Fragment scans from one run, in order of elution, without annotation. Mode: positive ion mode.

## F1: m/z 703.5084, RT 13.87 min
350.1214|1, 367.1395|2, 405.1907|1, 461.2478|2, 462.2502|1, 479.2614|10, 480.2641|2, 481.2692|1, 517.3052|1, 535.3188|1, 591.3878|27, 592.3918|10, 593.3932|2, 594.3988|1, 701.5388|1, 703.5142|100

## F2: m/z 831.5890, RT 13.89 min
99.0771|8, 130.1604|8, 146.1188|43, 147.1161|9, 150.1302|5, 329.1989|5, 360.2654|6, 589.3251|5, 607.3429|9, 665.4539|6, 703.5034|5, 719.4703|6, 720.4778|6, 721.4786|6, 828.5338|5, 829.6170|6, 829.6870|9, 831.5964|100

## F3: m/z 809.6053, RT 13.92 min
128.1070|14, 130.1590|31, 146.1161|9, 181.0465|9, 191.0736|7, 245.0791|10, 253.0736|8, 309.1311|7, 325.0997|6, 327.1444|6, 439.2722|9, 535.2569|9, 551.4082|9, 567.3490|7, 703.5105|8, 703.6490|6, 805.5745|6, 809.6154|100

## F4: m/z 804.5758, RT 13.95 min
107.0727|9, 122.0957|100, 123.0966|9, 124.0887|13, 180.1093|10, 181.0497|11, 243.0665|10, 249.1146|11, 346.2109|8, 383.2068|10, 527.3574|10, 551.3980|9, 691.4345|11, 744.5507|8, 800.5884|10, 801.5839|14, 802.5912|9, 804.5687|25

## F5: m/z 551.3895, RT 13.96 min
161.1364|74, 253.0719|69, 298.3439|100, 479.2436|49

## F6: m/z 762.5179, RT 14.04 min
100.0743|10, 101.0799|5, 439.2008|16, 440.2062|13, 495.2663|65, 496.2664|22, 551.3276|46, 552.3323|20, 553.3331|6, 607.3923|17, 608.3995|6, 663.4533|100, 664.4562|46, 665.4610|12, 725.3705|16, 726.3824|9, 760.6565|6, 762.5280|11

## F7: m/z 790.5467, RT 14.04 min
81.9691|3, 122.0959|10, 123.0959|3, 124.0865|8, 128.1067|100, 128.1410|6, 129.1108|15, 130.1589|34, 131.1596|7, 439.1962|4, 495.2619|9, 496.2686|5, 551.3273|6, 552.3285|3, 663.4485|10, 664.4564|9, 665.4673|4, 790.5450|4

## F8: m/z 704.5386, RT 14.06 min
190.1234|15, 245.1185|13, 276.1584|9, 286.1435|26, 287.1483|6, 304.1536|17, 322.1669|28, 323.1683|11, 350.1617|26, 351.1596|7, 434.2895|11, 462.2827|14, 479.2615|10, 495.2657|9, 591.3835|13, 701.5344|11, 702.5355|22, 704.5450|100

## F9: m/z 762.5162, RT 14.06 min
100.0759|11, 101.0683|8, 102.1263|10, 439.2014|15, 440.2117|7, 495.2639|70, 496.2672|25, 497.2686|8, 551.3280|42, 552.3346|14, 553.3399|10, 607.3918|17, 608.3957|6, 663.4567|100, 664.4590|29, 665.4595|14, 725.3759|16, 762.5179|9

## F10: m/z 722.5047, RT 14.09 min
439.2013|3, 495.2661|12, 496.2677|4, 551.3295|7, 552.3413|3, 663.4539|15, 664.4574|6, 685.4362|100, 686.4404|33, 722.5142|2

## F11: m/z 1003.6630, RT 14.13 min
331.1212|12, 341.1645|10, 349.1269|9, 359.1108|16, 377.1209|29, 378.1265|8, 379.1456|11, 388.1748|9, 450.1024|11, 451.2012|12, 849.5054|10, 850.4971|8, 943.6482|8, 944.6487|10, 945.6511|10, 1000.7062|37, 1001.7086|17, 1003.6653|100

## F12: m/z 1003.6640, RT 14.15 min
293.1736|12, 313.1104|16, 333.1357|7, 335.1274|7, 337.1205|7, 341.2691|7, 349.1241|11, 377.1250|7, 451.2068|9, 452.1110|7, 686.4425|9, 943.6527|11, 944.6455|8, 946.6401|11, 999.6821|15, 1000.7115|41, 1001.7153|34, 1003.6678|100

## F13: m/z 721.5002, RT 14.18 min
226.9595|5, 489.7151|6, 638.3832|4, 651.4189|4, 653.4033|4, 682.3834|6, 685.4363|100, 686.4389|10, 703.4536|4, 718.3977|4, 718.5162|5, 718.8718|4, 719.4076|6, 721.5060|11

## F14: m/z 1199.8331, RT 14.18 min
535.4702|3, 537.3938|100, 537.4573|4, 538.3991|26, 539.3215|2, 539.3949|18, 540.4073|5, 663.4494|2, 664.4551|3, 680.4803|2, 685.4340|27, 686.4354|8, 1199.8328|8

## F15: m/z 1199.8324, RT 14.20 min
537.3943|100, 538.3984|30, 539.3978|11, 540.3994|4, 663.4576|3, 685.4357|24, 686.4379|11, 687.4371|3, 1199.8470|7

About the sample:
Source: Cyanobacteria
Acquired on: maXis
Preparation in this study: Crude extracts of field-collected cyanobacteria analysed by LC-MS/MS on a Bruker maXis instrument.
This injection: material: field-collected marine cyanobacteria crude extract; method: maXis LC-MS/MS
Project: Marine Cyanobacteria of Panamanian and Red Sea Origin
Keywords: cyanobacteria
